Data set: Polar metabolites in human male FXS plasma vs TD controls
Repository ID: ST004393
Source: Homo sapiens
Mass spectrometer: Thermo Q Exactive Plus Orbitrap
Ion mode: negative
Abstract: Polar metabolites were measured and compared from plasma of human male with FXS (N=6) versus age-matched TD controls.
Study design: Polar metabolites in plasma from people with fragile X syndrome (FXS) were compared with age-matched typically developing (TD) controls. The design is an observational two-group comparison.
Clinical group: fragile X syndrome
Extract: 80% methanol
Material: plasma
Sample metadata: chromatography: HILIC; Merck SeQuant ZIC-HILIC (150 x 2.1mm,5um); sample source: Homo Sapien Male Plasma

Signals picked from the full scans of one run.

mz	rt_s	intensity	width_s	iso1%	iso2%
84.044	95	6.7e4	6	-	-
215.093	95	6.6e4	27	-	-
154.061	95	6.5e4	19	-	-
135.066	96	2.6e5	30	-	-
147.030	96	1.5e5	32	-	-
97.003	96	1.3e5	14	-	-
178.073	96	1.0e5	35	-	-
94.040	96	9.8e4	13	-	-
123.030	96	9.3e4	29	-	-
180.077	96	9.0e4	26	-	-
123.066	96	9.0e4	22	-	-
165.066	96	8.9e4	29	-	-
201.089	96	8.9e4	19	-	-
149.054	96	7.8e4	16	-	-
126.055	96	7.1e4	13	-	-
131.043	98	6.7e4	9	-	-
94.982	99	7.9e4	9	-	-
157.086	99	6.6e4	29	-	-
162.959	101	6.5e4	26	-	-
103.998	101	6.4e4	90	-	-
134.972	102	7.6e4	88	-	-
509.331	105	2.1e5	6	31	-
639.270	105	1.1e5	3	-	-
495.316	105	9.6e4	6	31	-
280.241	106	1.9e5	3	-	-
499.150	106	1.8e5	5	30	-
332.174	106	1.7e5	10	47	-
485.134	106	1.3e5	5	-	-
513.166	106	1.3e5	4	-	-
647.249	106	8.9e4	4	-	-
493.336	106	8.1e4	4	-	-
634.296	107	1.5e5	7	23	-
505.336	107	7.0e4	5	-	-
584.300	108	4.3e5	7	30	-
210.078	108	3.5e5	46	-	-
498.931	108	3.0e5	8	-	-
89.013	108	2.4e5	42	-	-
196.062	108	2.1e5	45	-	-
174.066	108	2.1e5	14	-	-
337.205	108	2.0e5	7	-	-
155.035	108	1.7e5	23	-	-
479.284	108	1.7e5	9	29	-
321.211	108	1.7e5	6	-	-
398.937	108	1.6e5	7	-	-
353.216	108	1.5e5	9	-	-
294.620	108	8.0e4	6	-	-
222.078	108	7.8e4	7	-	-
534.303	108	6.0e5	6	28	-
484.306	108	3.9e5	8	26	-
417.211	108	2.0e5	9	28	-
280.743	108	1.7e5	7	-	-
661.440	108	1.5e5	5	36	-
489.278	108	1.4e5	9	-	-
381.232	108	1.4e5	5	-	-
562.493	108	1.4e5	10	-	-
307.195	108	1.4e5	5	-	-
266.225	108	1.3e5	8	-	-
421.227	108	1.0e5	9	-	-
418.973	108	1.0e5	6	-	-
441.253	108	9.6e4	6	-	-
433.215	108	9.4e4	6	-	-
368.977	108	9.1e4	9	-	-
433.141	108	9.0e4	6	-	-
393.374	108	8.7e4	4	-	-
381.374	108	8.0e4	4	-	-
351.221	108	6.7e4	10	-	-
391.358	108	6.4e4	7	-	-
287.231	109	7.2e5	9	48	-
558.461	109	6.7e5	11	-	-
309.174	109	4.3e5	8	15	-
279.735	109	3.6e5	7	-	-
274.223	109	3.1e5	10	-	-
264.210	109	2.8e5	9	50	-
857.519	109	2.7e5	9	-	-
353.200	109	2.5e5	9	-	-
396.971	109	2.5e5	7	-	-
861.550	109	2.2e5	7	-	-
289.247	109	1.7e5	6	-	-
321.174	109	1.7e5	7	-	-
168.988	109	1.2e5	6	-	-
275.231	109	9.5e4	4	-	-
363.327	109	8.6e4	6	-	-
395.389	109	7.7e4	4	-	-
377.342	109	6.9e4	6	-	-
250.194	109	5.2e5	9	46	-
288.238	109	4.8e5	7	43	-
365.342	109	3.4e5	7	-	-
265.218	109	2.9e5	6	29	-
385.984	109	2.5e5	9	-	-
353.343	109	2.1e5	7	-	-
294.220	109	1.8e5	13	-	-
277.719	109	1.6e5	6	-	-
397.226	109	1.3e5	9	-	-
279.164	109	1.2e5	7	-	-
381.337	109	1.0e5	7	-	-
438.367	109	8.4e4	6	-	-
530.029	109	8.4e4	6	-	-
381.247	109	6.6e4	6	-	-
309.280	111	7.5e5	9	27	-
236.178	111	6.1e5	7	-	-
251.202	111	5.2e5	11	42	-
260.207	111	4.9e5	9	-	-
503.411	111	4.9e5	10	42	-
383.987	111	4.0e5	9	-	-
529.426	111	4.0e5	9	-	-
561.490	111	3.5e5	12	-	-
589.448	111	2.7e5	10	-	-
754.297	111	2.4e5	9	-	-
474.352	111	2.4e5	10	-	-
395.190	111	2.2e5	7	-	-
810.530	111	1.7e5	7	-	-
261.215	111	1.7e5	10	-	-
282.280	111	1.5e5	7	-	-
397.332	111	1.5e5	13	-	-
226.073	111	1.4e5	7	-	-
272.709	111	1.4e5	9	-	-
252.210	111	1.4e5	6	-	-
230.104	111	1.4e5	3	-	-
859.533	111	1.3e5	7	-	-
367.231	111	1.1e5	9	-	-
337.185	111	1.0e5	9	-	-
227.105	111	1.0e5	12	-	-
577.484	111	5.0e5	11	41	-
549.453	111	3.8e5	11	33	-
555.443	111	3.2e5	13	31	-
282.220	111	2.9e5	10	-	-
258.693	111	2.6e5	10	-	-
523.437	111	2.6e5	9	-	-
531.442	111	2.5e5	13	52	-
228.088	111	2.5e5	8	-	-
579.500	111	2.0e5	12	-	-
243.100	111	1.8e5	7	-	-
398.968	111	1.6e5	9	-	-
251.105	111	1.6e5	7	-	-
241.084	111	1.4e5	8	-	-
367.358	111	1.4e5	10	-	-
386.949	111	1.4e5	7	-	-
267.144	111	1.1e5	7	-	-
314.246	111	1.1e5	5	-	-
533.458	111	1.1e5	10	-	-
240.089	111	1.1e5	9	-	-
415.358	111	9.4e4	5	-	-
436.352	111	9.3e4	9	-	-
425.200	111	6.5e4	6	-	-
246.905	112	7.7e5	7	-	-
539.433	112	7.5e5	13	-	-
870.588	112	6.8e5	16	-	-
866.557	112	6.6e5	13	62	-
224.178	112	6.0e5	6	30	-
501.395	112	5.8e5	10	40	-
473.364	112	5.7e5	11	35	-
331.264	112	5.5e5	7	15	-
495.406	112	3.7e5	9	44	-
237.186	112	3.4e5	10	-	-
201.077	112	2.9e5	13	-	-
477.396	112	2.8e5	11	31	-
565.447	112	2.6e5	11	47	-
237.688	112	2.5e5	6	-	-
273.716	112	2.3e5	6	-	-
248.902	112	2.1e5	7	-	-
437.364	112	2.0e5	11	-	-
274.724	112	1.8e5	7	-	-
309.153	112	1.5e5	4	-	-
70.312	112	1.3e5	9	-	-
294.722	112	1.2e5	4	-	-
223.073	112	1.2e5	9	-	-
315.254	112	1.1e5	17	-	-
305.249	112	7.8e5	9	21	-
521.422	112	6.5e5	11	43	-
329.249	112	5.9e5	9	28	-
246.191	112	5.6e5	8	46	-
425.364	112	5.1e5	11	25	-
313.238	112	4.7e5	7	-	-
231.168	112	4.3e5	11	42	-
245.183	112	4.1e5	11	-	-
545.421	112	3.8e5	7	46	-
475.380	112	3.6e5	11	-	-
567.463	112	3.2e5	10	25	-
272.207	112	3.1e5	6	-	-
547.437	112	2.9e5	10	55	-
249.186	112	2.8e5	10	-	-
293.212	112	2.7e5	10	-	-
260.708	112	2.4e5	9	-	-
338.234	112	2.4e5	4	-	-
295.264	112	2.4e5	6	-	-
476.383	112	2.1e5	7	-	-
238.194	112	2.1e5	9	-	-
312.291	112	2.1e5	13	-	-
301.217	112	2.0e5	9	-	-
298.247	112	2.0e5	10	-	-
499.380	112	1.9e5	7	-	-
571.437	112	1.8e5	9	-	-
300.263	112	1.7e5	10	-	-
439.379	112	1.7e5	11	-	-
530.430	112	1.7e5	10	-	-
239.060	112	1.7e5	14	-	-
404.067	112	1.7e5	9	-	-
451.380	112	1.6e5	14	-	-
257.183	112	1.5e5	7	-	-
312.255	112	1.5e5	7	-	-
